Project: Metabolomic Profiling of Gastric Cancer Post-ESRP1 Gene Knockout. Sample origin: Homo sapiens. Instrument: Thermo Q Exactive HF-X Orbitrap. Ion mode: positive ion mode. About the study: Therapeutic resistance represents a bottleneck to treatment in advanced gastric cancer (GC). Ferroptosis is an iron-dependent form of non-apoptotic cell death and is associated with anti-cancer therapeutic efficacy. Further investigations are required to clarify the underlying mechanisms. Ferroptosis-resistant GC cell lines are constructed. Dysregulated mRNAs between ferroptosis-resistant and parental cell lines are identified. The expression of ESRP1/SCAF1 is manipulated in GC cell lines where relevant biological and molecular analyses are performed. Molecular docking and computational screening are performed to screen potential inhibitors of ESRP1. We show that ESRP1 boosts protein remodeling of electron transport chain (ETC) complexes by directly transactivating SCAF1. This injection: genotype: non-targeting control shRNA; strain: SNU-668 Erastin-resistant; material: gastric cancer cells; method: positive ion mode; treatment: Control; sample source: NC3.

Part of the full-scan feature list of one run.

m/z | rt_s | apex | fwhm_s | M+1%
142.122 | 242 | 1.6e6 | 5 | -
593.704 | 243 | 2.7e6 | 11 | -
102.092 | 243 | 1.2e7 | 8 | -
335.221 | 243 | 8.9e5 | 2 | -
594.306 | 244 | 2.4e6 | 19 | -
109.101 | 244 | 1.9e6 | 35 | -
289.157 | 245 | 2.5e6 | 4 | -
111.039 | 245 | 7.9e5 | 19 | -
103.561 | 246 | 1.2e7 | 52 | -
279.170 | 246 | 1.7e6 | 4 | -
741.878 | 246 | 1.3e6 | 7 | 131
239.159 | 246 | 8.6e5 | 4 | -
516.313 | 246 | 8.0e5 | 3 | -
82.014 | 246 | 1.1e7 | 14 | -
475.324 | 246 | 1.0e7 | 4 | 31
511.288 | 246 | 4.1e6 | 3 | 33
498.400 | 246 | 3.0e6 | 4 | 25
74.033 | 246 | 2.9e6 | 9 | -
84.067 | 246 | 2.2e6 | 8 | -
491.298 | 246 | 2.0e6 | 4 | 29
538.307 | 246 | 1.5e6 | 3 | 48
470.369 | 246 | 1.4e6 | 5 | 37
95.044 | 246 | 1.1e7 | 15 | -
238.160 | 246 | 5.9e6 | 4 | 31
91.058 | 246 | 2.7e6 | 63 | -
435.332 | 246 | 2.2e6 | 4 | 19
742.630 | 246 | 1.3e6 | 8 | -
88.076 | 247 | 6.6e6 | 8 | -
325.221 | 247 | 9.6e5 | 10 | -
102.092 | 248 | 1.0e7 | 2 | -
84.078 | 248 | 2.0e6 | 4 | -
102.092 | 249 | 1.1e7 | 3 | -
95.044 | 249 | 1.1e7 | 4 | -
347.203 | 249 | 1.9e6 | 9 | -
494.921 | 249 | 9.6e5 | 10 | -
132.102 | 250 | 7.9e6 | 40 | -
84.095 | 250 | 2.2e6 | 7 | -
357.235 | 250 | 9.2e5 | 2 | -
89.507 | 250 | 8.5e5 | 3 | -
100.025 | 250 | 1.3e7 | 15 | -
